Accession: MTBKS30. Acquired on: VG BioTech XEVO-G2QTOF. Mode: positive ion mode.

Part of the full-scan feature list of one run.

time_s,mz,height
181,723.197,1.7e2
181,499.108,1.4e2
181,595.171,1.2e2
181,193.070,1.2e2
181,153.127,2.9e2
181,711.202,2.7e2
181,183.065,2.2e2
181,138.054,1.6e2
181,111.080,1.1e2
182,605.237,3.0e2
182,659.170,1.7e2
182,182.982,1.3e2
182,434.199,1.1e2
183,493.221,3.8e2
183,318.155,3.6e2
183,147.041,2.8e2
183,182.986,1.5e2
183,443.227,4.3e2
183,748.147,1.8e2
183,382.057,1.4e2
183,301.036,1.1e2
185,663.209,4.9e2
185,181.083,3.9e2
185,354.088,3.5e2
185,543.141,3.3e2
185,401.173,2.8e2
185,270.005,2.7e2
185,288.018,1.4e2
186,179.033,3.5e2
186,295.133,2.8e2
186,135.044,2.6e2
187,747.158,2.3e2
187,135.079,1.6e2
187,157.049,1.4e2
187,251.130,1.2e2
187,199.135,1.2e2
188,762.107,4.1e2
188,373.124,3.2e2
188,451.165,3.2e2
188,711.216,2.3e2
188,165.053,2.1e2
188,668.226,1.5e2
188,1063.275,1.4e2
189,419.129,4.2e2
189,757.222,2.3e2
189,454.026,2.1e2
189,475.273,1.3e2
190,265.155,2.7e2
190,227.165,2.5e2
190,373.115,1.8e2
190,175.148,1.7e2
190,125.095,1.6e2
190,207.102,1.6e2
190,191.143,1.6e2
190,578.260,5.0e2
190,777.255,4.5e2
190,664.218,2.6e2
190,380.230,2.5e2
190,871.227,1.7e2
190,417.266,1.3e2
191,209.155,3.7e2
191,303.106,3.0e2
191,129.090,2.6e2
191,416.268,2.1e2
193,422.141,4.9e2
193,393.152,2.9e2
193,127.074,2.5e2
193,186.956,2.1e2
193,536.159,1.9e2
193,173.117,1.6e2
193,641.171,3.0e2
193,484.214,2.5e2
193,141.960,2.2e2
193,171.993,1.1e2
194,330.483,3.3e2
194,426.179,2.1e2
194,495.217,4.6e2
194,473.258,4.1e2
194,622.279,2.1e2
194,171.136,1.4e2
195,213.075,2.6e2
195,155.108,2.6e2
195,342.155,1.8e2
195,171.147,1.6e2
195,149.093,1.6e2
195,339.108,1.1e2
195,403.149,2.7e2
195,141.090,1.7e2
195,193.046,1.4e2
195,484.201,1.3e2
196,145.049,4.6e2
196,697.262,3.4e2
196,155.104,2.8e2
196,315.143,2.1e2
196,464.215,2.1e2
196,229.070,2.0e2
196,343.085,1.4e2
197,181.083,3.8e2
197,115.039,2.9e2
197,536.207,2.3e2
197,148.060,2.2e2
197,217.072,2.0e2
198,163.060,4.0e2
198,195.064,3.8e2
198,416.264,2.5e2
198,387.149,2.3e2
198,550.205,1.9e2
198,405.172,1.8e2
198,171.102,1.7e2
198,711.207,1.1e2
198,302.121,4.0e2
198,652.247,3.8e2
198,207.100,2.7e2
198,499.185,2.4e2
198,169.121,1.6e2
198,484.230,1.3e2
199,470.227,4.3e2
199,369.117,2.6e2
201,199.136,3.9e2
201,625.163,3.6e2
201,127.111,3.5e2
201,451.165,1.2e2
201,389.156,3.1e2
201,130.966,2.8e2
201,622.177,1.2e2
202,261.086,3.5e2
202,209.116,3.4e2
202,251.140,2.7e2
202,423.239,2.6e2
202,579.214,2.0e2
202,245.091,1.4e2
202,373.120,1.3e2
203,303.106,4.6e2
203,479.236,3.7e2
203,153.126,2.6e2
203,181.120,2.3e2
203,710.191,2.2e2
203,401.161,2.1e2
204,167.110,1.8e2
204,212.167,1.6e2
204,157.050,3.4e2
204,139.039,2.9e2
204,111.042,2.0e2
204,392.039,1.2e2
205,652.246,3.9e2
205,373.133,1.7e2
205,576.213,1.6e2
205,330.115,1.2e2
207,191.142,4.0e2
207,227.163,4.0e2
207,626.217,2.0e2
207,329.126,1.9e2
207,141.959,1.3e2
209,211.132,3.5e2
209,259.081,3.1e2
209,371.131,2.7e2
209,167.108,1.9e2
209,85.028,1.8e2
209,707.176,1.5e2
209,147.079,1.4e2
209,648.222,1.2e2
210,127.039,4.8e2
210,436.103,4.5e2
210,369.185,4.3e2
210,165.091,3.4e2
210,137.094,3.3e2
210,97.029,3.0e2
210,440.111,2.9e2
210,604.258,2.6e2
210,451.169,1.9e2
210,385.122,1.7e2
210,153.091,1.5e2
210,145.053,1.5e2
211,339.121,2.9e2
211,643.172,2.4e2
211,549.253,2.1e2
212,179.107,2.8e2
212,670.239,2.0e2
212,182.983,1.7e2
212,125.060,1.4e2
212,371.150,1.4e2
213,437.123,1.1e2
214,173.132,3.0e2
214,364.160,2.7e2
214,519.200,1.9e2
214,465.157,1.4e2
214,110.018,3.0e2
214,1002.317,1.3e2
215,620.255,4.5e2
215,209.117,3.3e2
215,330.143,3.1e2
215,523.197,1.7e2
215,139.113,1.2e2
215,625.185,2.2e2
215,171.996,1.8e2
215,172.097,1.6e2
217,369.126,3.1e2
217,781.229,2.7e2
217,373.127,2.5e2
217,125.096,1.6e2
217,371.208,1.4e2
217,123.114,1.3e2
217,757.201,1.3e2
217,181.054,1.3e2
217,151.111,1.1e2
217,109.102,2.1e2
217,726.246,2.0e2
217,396.074,1.1e2
218,402.157,3.7e2
218,169.120,1.9e2
218,725.269,1.5e2
218,141.090,1.1e2
218,409.126,3.6e2
218,129.128,2.3e2
219,625.288,3.5e2
219,225.144,3.3e2
219,368.509,1.8e2
219,141.958,1.5e2
219,201.146,1.2e2
219,808.315,1.1e2
219,443.163,4.3e2
219,223.130,2.1e2
219,607.275,1.7e2
219,834.288,1.6e2
219,533.258,1.5e2
219,155.108,3.7e2
219,386.158,3.5e2
219,197.113,2.2e2
220,224.163,4.6e2
220,638.248,2.5e2
220,449.100,1.4e2
220,387.202,3.0e2
220,449.108,2.8e2
220,855.285,1.5e2
220,484.216,1.4e2
220,534.198,1.2e2
220,678.238,2.9e2
220,251.131,2.1e2
220,435.213,1.5e2
220,154.988,1.4e2
220,393.088,1.4e2
220,781.286,1.3e2
221,668.205,2.3e2
221,689.164,1.7e2
221,653.256,1.6e2
221,626.276,1.6e2
221,604.249,1.4e2
221,189.122,1.4e2
221,652.235,3.4e2
221,183.137,2.8e2
221,677.251,1.9e2
221,439.158,1.9e2
221,451.195,1.7e2
221,490.194,1.5e2
221,123.116,1.5e2
221,171.992,1.4e2
221,201.151,1.3e2
222,293.101,4.8e2
222,181.121,3.3e2
222,484.197,2.1e2
222,1080.370,1.9e2
222,139.113,1.4e2
222,123.080,1.4e2
222,172.095,4.5e2
222,515.229,3.1e2
222,492.187,2.7e2
222,322.148,2.2e2
222,209.119,2.2e2
222,186.957,2.1e2
222,151.076,1.4e2
223,852.291,4.7e2
223,519.195,4.4e2
223,434.194,3.2e2
223,434.212,2.1e2
223,147.115,2.0e2
223,330.140,1.8e2
223,145.048,1.4e2
223,432.261,4.8e2
223,195.136,4.6e2
223,110.020,2.9e2
223,202.054,2.5e2
223,576.258,2.3e2
223,163.112,1.1e2
224,223.134,4.1e2
224,130.968,3.4e2
224,705.249,1.9e2
224,391.072,1.9e2
224,797.275,1.8e2
224,128.949,1.5e2
226,777.249,4.2e2
226,709.194,1.8e2
226,177.128,1.6e2
226,161.132,1.5e2
227,676.216,2.6e2
227,855.310,2.4e2
227,167.108,2.1e2
227,151.111,2.0e2
227,163.060,2.0e2
227,97.028,1.7e2
227,199.132,1.4e2
227,495.197,1.4e2
227,339.108,3.7e2
227,127.037,3.4e2
227,217.073,2.3e2
227,620.245,2.3e2
227,549.177,2.0e2
227,153.089,1.6e2
227,135.119,1.4e2
228,153.127,2.0e2
228,604.274,1.5e2
228,698.195,1.2e2
229,135.116,2.5e2
229,654.242,2.0e2
229,155.107,2.0e2
229,459.218,1.5e2
229,504.201,1.2e2
230,465.173,4.4e2
230,387.205,3.9e2
230,667.230,3.1e2
230,210.151,2.3e2
230,654.268,1.8e2
230,107.086,1.8e2
230,208.139,1.7e2
231,1042.413,5.0e2
231,855.338,4.8e2
231,387.141,2.3e2
231,1038.418,1.5e2
234,1002.311,3.1e2
234,182.984,2.7e2
234,1196.466,1.3e2
235,682.219,2.8e2
235,141.958,1.8e2
235,632.240,1.4e2
236,611.170,4.1e2
236,611.147,3.5e2
236,594.192,2.0e2
236,535.136,1.6e2
236,589.270,1.6e2
236,611.192,1.3e2
237,514.149,4.8e2
237,372.204,4.1e2
237,484.205,2.3e2
237,579.201,2.1e2
237,572.209,2.1e2
237,622.255,2.1e2
237,325.112,1.8e2
237,586.176,1.5e2
238,206.081,3.7e2
238,583.322,3.2e2
238,604.258,1.7e2
239,435.161,2.7e2
239,664.279,1.6e2
239,186.960,1.6e2
239,295.096,1.4e2
242,855.289,3.5e2
242,653.232,3.5e2
242,636.250,2.8e2
242,343.082,2.3e2
242,347.141,1.4e2
242,207.070,1.2e2
243,516.196,4.1e2
243,597.217,2.2e2
243,837.305,1.4e2
245,205.122,3.9e2
245,630.196,1.8e2
245,754.349,1.3e2
245,916.906,1.1e2
246,193.159,4.2e2
246,427.172,3.8e2
246,149.132,3.4e2
246,821.290,2.0e2
247,579.321,3.3e2
247,622.273,3.2e2
247,448.099,2.3e2
250,467.238,1.2e2
250,130.051,1.1e2
251,653.150,4.2e2
251,682.220,2.6e2
251,225.152,2.5e2
251,130.965,2.3e2
251,153.126,1.9e2
251,596.190,1.8e2
251,565.226,1.8e2
251,125.061,1.5e2
251,165.127,1.3e2
251,347.123,1.2e2
252,693.268,4.1e2
252,613.193,4.0e2
252,668.213,3.8e2
252,265.176,2.7e2
252,315.132,2.7e2
252,165.088,1.8e2
252,492.199,1.5e2
252,189.127,1.5e2
252,235.167,1.4e2
253,793.273,2.0e2
253,793.234,1.6e2
254,435.163,5.0e2
254,163.037,3.6e2
254,634.225,3.6e2
